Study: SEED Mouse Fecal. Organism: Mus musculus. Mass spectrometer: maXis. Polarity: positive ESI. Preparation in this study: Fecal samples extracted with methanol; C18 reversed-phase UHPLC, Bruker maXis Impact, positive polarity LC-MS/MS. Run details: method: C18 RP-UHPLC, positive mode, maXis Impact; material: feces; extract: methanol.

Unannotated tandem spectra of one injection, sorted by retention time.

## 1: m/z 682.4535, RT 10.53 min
strong (>30%): 682.455 680.705 680.454
weak (<5%): 679.450 123.040 678.936 137.054 211.092 197.078 181.080 255.116 193.082 237.107 667.676 680.613

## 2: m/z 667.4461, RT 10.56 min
strong (>30%): 667.446
weak (<5%): 123.040 226.946 209.075 237.107 179.067 195.097 158.961 197.077 329.155 193.081

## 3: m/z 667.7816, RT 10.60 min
strong (>30%): 667.781
weak (<5%): 123.039 226.949 181.079 255.119 307.146 237.107 193.081 665.341 137.055

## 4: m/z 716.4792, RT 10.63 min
strong (>30%): 716.479
weak (<5%): 667.783 713.597 668.120 137.055 713.470 123.040 197.076 655.596 181.081 223.090 195.098 714.959 237.109 221.112 329.153 209.076 667.445 255.118 179.066 668.452 680.453 714.608 269.132 680.956 253.104 353.150 415.191

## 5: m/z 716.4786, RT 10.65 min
strong (>30%): 716.480
weak (<5%): 123.041 667.782 713.605 137.056 181.082 329.153 197.078 177.087 714.961 255.117 253.102 211.091 668.111 209.076 714.609 193.081 237.110 667.450 207.095 682.199 680.953 153.051 713.452 311.142 159.038 223.090 313.157

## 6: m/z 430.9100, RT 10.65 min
strong (>30%): 90.976 158.962 226.949
medium (5-30%): 123.039 209.076 181.081 137.056 429.317 193.081 255.116 429.279 165.050 197.078 233.112 295.109 429.170 179.065 195.096 235.127 329.155 162.995 227.952 271.117 265.101 221.115 121.062 251.088 211.093

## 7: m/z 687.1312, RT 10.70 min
strong (>30%): 687.131
medium (5-30%): 685.429
weak (<5%): 685.571 667.450 123.040 667.782 329.155 195.096 209.077 255.119 237.107 671.435 671.189 670.935 685.361 668.117 295.145 137.056 181.080 253.136 671.691 211.094 193.080 251.122 226.951 197.076 253.102 179.068

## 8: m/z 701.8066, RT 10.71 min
strong (>30%): 701.807
medium (5-30%): 226.950
weak (<5%): 123.041 698.645 699.596 699.478 255.120 681.215 329.151 197.077 682.196 158.962 698.476 181.082 209.077 699.380 193.082 211.093 681.949 137.055 698.970 681.452 251.124 325.161 195.097 369.185 682.441 682.700

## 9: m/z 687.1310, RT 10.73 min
strong (>30%): 687.132
weak (<5%): 685.430 123.041 137.057 685.569 237.109 197.078 209.075 685.359 181.081 329.153 670.938 195.099 667.786 255.116 385.185 667.450 671.189 253.140 295.149 341.153 226.951 193.082 325.157 671.438 369.183 668.128 684.636

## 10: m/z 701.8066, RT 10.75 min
strong (>30%): 701.806
medium (5-30%): 226.949
weak (<5%): 699.587 158.961 137.056 123.040 698.645 698.977 681.214 699.462 255.120 329.152 197.079 179.066 698.474 253.103 181.083 237.108 195.097 295.146 682.205 209.076 121.062 699.966 271.111 686.795 681.944 682.456

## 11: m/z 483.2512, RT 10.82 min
strong (>30%): 123.040 481.261 237.107 181.082 483.253 193.081 195.097 221.113
medium (5-30%): 137.056 209.075 177.088 223.092 295.147 235.129 179.102 283.113 165.049 121.062 255.119 251.122 351.173 277.137 311.146 309.127 197.076 293.134 267.117 158.962

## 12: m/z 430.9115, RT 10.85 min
strong (>30%): 158.962 90.976
medium (5-30%): 226.949 123.041 197.076 181.080 429.296 137.055 209.078 429.223 295.113 251.086 221.112 223.090 138.064 235.128 297.125 253.142 375.216 211.091 179.067 191.063 237.107 283.111 265.102 165.047 193.083 255.117
